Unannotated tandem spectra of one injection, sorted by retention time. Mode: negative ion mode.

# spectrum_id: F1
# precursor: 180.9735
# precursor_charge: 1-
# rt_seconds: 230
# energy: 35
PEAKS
44.9977|100 49.0035|27 68.9954|5
90.9037|6 92.9194|18 92.9933|44
112.9851|5 136.9829|20

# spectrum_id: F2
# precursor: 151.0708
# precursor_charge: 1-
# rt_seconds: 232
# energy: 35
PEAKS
44.9977|12 63.0029|5 86.0509|29
88.0665|100 90.8813|4 93.9593|4
106.0770|65 151.0700|11

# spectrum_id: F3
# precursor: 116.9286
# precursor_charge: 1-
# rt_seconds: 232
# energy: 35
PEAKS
73.0290|8 99.9252|100 116.9279|63

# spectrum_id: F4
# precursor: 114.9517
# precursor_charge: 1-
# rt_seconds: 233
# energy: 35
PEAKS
41.9981|7 44.9978|9 47.0020|18
68.9953|25 71.0133|6 93.0579|5
97.9307|36 114.9510|100

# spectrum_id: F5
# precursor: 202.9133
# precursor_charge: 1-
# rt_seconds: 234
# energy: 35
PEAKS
44.9978|71 49.0663|75 71.0418|60
75.0048|100 78.9290|74 93.8556|73

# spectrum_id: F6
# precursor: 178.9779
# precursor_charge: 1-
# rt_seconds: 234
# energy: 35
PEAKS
44.9977|100 47.0078|16 60.9928|6
88.9875|13 90.9975|42 134.9871|24

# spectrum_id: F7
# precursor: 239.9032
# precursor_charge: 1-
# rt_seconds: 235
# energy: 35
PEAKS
50.8546|12 50.8807|12 109.8226|11
149.5949|26 149.6028|48 149.6119|74
149.6213|100 149.6307|64 149.6396|43
149.6479|24 149.6558|20 149.7639|14
149.9070|15 170.9812|13 178.2930|15
178.3008|13 185.5475|12 204.4792|11
231.0776|11

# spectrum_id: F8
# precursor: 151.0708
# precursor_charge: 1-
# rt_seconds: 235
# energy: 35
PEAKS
44.9978|7 86.0508|34 88.0665|100
106.0770|63 151.0699|9

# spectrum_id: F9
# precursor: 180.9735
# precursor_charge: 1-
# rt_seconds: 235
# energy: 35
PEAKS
44.9978|100 49.0035|25 68.9953|6
92.9195|19 92.9933|45 112.9850|7
136.9829|16

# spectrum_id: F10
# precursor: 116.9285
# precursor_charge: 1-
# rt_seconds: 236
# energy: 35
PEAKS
73.0290|6 99.9252|100 116.9279|57

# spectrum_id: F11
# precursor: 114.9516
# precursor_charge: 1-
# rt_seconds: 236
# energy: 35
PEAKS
41.9980|5 44.9977|20 47.0020|17
68.9953|36 71.0498|9 75.9538|6
97.9307|42 114.9510|100

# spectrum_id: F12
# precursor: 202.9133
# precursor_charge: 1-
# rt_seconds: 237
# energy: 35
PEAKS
43.9406|40 44.9977|64 67.8828|35
75.0047|100 83.0377|40

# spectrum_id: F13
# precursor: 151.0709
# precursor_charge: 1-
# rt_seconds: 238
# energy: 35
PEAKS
44.9978|8 63.0027|5 86.0508|40
88.0665|100 93.0342|4 106.0770|63
114.1237|5 145.1513|5 151.0703|8

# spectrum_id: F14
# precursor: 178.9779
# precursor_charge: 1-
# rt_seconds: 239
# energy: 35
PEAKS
44.9977|100 47.0078|24 59.0135|5
88.9876|7 90.9976|42 94.9927|5
134.9873|22

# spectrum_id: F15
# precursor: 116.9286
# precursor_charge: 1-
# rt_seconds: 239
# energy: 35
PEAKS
73.0290|10 99.9252|100 116.9279|58

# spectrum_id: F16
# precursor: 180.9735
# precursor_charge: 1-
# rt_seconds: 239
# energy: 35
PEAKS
44.9977|100 49.0035|26 68.9954|5
90.9040|4 92.9194|21 92.9933|44
112.9852|6 136.9829|17

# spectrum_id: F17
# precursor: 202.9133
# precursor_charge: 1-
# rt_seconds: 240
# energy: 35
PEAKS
44.1190|28 50.7279|51 61.1157|28
63.3721|28 75.0048|38 83.2730|31
124.3943|32 172.0450|31 178.2937|100
183.2995|35

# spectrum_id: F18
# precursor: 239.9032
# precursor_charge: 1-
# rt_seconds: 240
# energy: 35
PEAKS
48.9566|79 108.0867|89 116.9675|90
164.9822|97 201.1024|100

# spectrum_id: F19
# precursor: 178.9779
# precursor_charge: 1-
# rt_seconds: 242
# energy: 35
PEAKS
44.9977|100 47.0078|20 88.9876|8
90.9976|36 134.9872|24

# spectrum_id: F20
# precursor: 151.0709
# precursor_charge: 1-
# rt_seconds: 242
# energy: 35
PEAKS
44.9978|7 66.0699|5 86.0509|39
88.0665|100 106.0770|65 131.1088|4
151.0700|10

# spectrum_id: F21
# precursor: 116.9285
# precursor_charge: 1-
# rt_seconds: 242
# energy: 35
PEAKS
59.0134|5 73.0291|8 99.9252|100
116.9279|63

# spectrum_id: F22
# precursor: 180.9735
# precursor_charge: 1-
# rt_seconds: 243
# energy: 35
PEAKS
44.9978|100 49.0035|31 68.9953|6
90.9041|4 92.9195|21 92.9933|52
112.9854|5 136.9830|20

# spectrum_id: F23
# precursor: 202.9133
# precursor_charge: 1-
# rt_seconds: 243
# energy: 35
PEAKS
44.9978|93 75.0049|100 177.1564|70

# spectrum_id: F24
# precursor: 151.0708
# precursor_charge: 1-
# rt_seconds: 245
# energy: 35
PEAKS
44.9978|6 86.0508|50 88.0665|100
106.0770|68 151.0701|10

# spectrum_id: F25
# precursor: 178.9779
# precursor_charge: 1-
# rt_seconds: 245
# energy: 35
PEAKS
44.9977|100 47.0078|25 60.9927|5
88.9875|9 90.9976|41 134.9873|27

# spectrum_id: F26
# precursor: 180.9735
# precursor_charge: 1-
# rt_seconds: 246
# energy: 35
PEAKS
44.9977|100 49.0035|31 68.9953|7
90.9038|5 92.9194|18 92.9932|47
136.9829|20

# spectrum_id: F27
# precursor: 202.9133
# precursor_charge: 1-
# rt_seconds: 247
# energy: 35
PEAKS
56.9313|32 75.0048|100 96.0138|32
124.0857|40 125.8476|32 134.0220|37

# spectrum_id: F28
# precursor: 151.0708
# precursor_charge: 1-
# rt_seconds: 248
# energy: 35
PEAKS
41.9996|4 86.0508|44 88.0665|100
106.0769|73 124.1539|4 151.0702|11

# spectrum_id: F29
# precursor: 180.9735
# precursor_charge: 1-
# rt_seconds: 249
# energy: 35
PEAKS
44.9977|100 49.0035|25 68.9953|6
92.9194|10 92.9933|45 136.9830|22

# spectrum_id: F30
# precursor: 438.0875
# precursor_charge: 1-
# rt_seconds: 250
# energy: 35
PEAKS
96.9404|15 98.9562|21 113.9549|6
114.9510|100 115.9510|4 123.9512|25
142.9458|35 151.9462|13 152.9540|36
172.9365|7 174.9180|5 180.9491|7
199.0062|6 217.0169|6 227.9857|4
244.0086|29 245.0118|48 246.0191|5
262.0193|21 263.0221|36 272.0031|6
273.0065|13 290.0156|6 291.0178|10
392.0800|40 393.0834|11

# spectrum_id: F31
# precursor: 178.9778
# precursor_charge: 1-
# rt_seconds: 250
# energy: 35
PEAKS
44.9977|100 47.0079|19 60.9928|6
88.9875|11 90.9976|41 92.9954|9
134.9873|22

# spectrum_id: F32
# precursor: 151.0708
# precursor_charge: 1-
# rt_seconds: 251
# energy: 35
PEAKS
44.9978|8 86.0509|46 88.0665|100
93.0344|7 106.0770|62 151.0705|9

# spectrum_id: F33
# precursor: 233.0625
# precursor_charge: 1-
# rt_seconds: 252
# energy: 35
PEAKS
44.9977|17 72.0086|45 99.9453|5
100.9312|4 148.0478|55 165.0742|100

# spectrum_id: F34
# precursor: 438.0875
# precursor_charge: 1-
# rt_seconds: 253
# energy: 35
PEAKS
96.9405|16 98.9562|20 106.9487|6
113.9550|7 114.9510|100 115.9511|5
123.9513|22 142.9458|36 151.9460|9
152.9540|38 180.9487|4 198.0026|5
199.0063|4 213.9981|4 215.0014|6
216.0136|6 244.0085|27 245.0116|39
246.0193|4 262.0189|26 263.0222|31
272.0033|7 273.0067|9 291.0177|7
301.0258|4 392.0801|36 393.0829|6

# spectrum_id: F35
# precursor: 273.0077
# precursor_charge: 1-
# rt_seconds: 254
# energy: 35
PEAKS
47.0175|69 62.0435|67 100.1275|80
114.9515|100 239.2223|70

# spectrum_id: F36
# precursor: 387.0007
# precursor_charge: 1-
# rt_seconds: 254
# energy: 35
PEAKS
70.0193|12 96.9407|28 96.9440|14
98.9562|88 102.0746|13 114.9509|100
134.9437|12 142.9457|99 143.9462|15
153.9878|13 170.9408|25 180.9494|16
215.0014|14 234.0435|14 245.0116|51
273.0065|84 291.0171|78 319.0128|22
342.8866|12

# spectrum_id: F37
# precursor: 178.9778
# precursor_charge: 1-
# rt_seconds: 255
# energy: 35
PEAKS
44.9977|100 47.0078|28 88.9876|7
90.9976|39 92.9953|5 94.9927|4
134.9873|26

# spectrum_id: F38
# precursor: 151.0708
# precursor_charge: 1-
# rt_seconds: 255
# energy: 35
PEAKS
44.9978|6 86.0509|34 88.0665|100
88.9876|4 106.0770|61 126.1405|4
151.0699|9

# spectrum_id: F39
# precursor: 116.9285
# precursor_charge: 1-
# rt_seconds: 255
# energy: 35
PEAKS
59.0134|6 73.0290|9 99.9252|100
116.9279|56

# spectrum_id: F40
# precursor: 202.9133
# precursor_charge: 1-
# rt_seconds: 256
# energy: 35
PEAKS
44.9978|78 47.0475|48 75.0048|100
82.0332|53 113.8969|48

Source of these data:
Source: Homo sapiens
Acquired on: Thermo Orbitrap Fusion Lumos Tribrid
This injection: time: day 28 after CAR T infusion; clinical group: leukemia, short-term responder to CD19 CAR T therapy; method: reversed-phase negative; material: bone marrow serum; treatment: CD19 CAR T cell therapy; outcome: Short term responders
Dataset: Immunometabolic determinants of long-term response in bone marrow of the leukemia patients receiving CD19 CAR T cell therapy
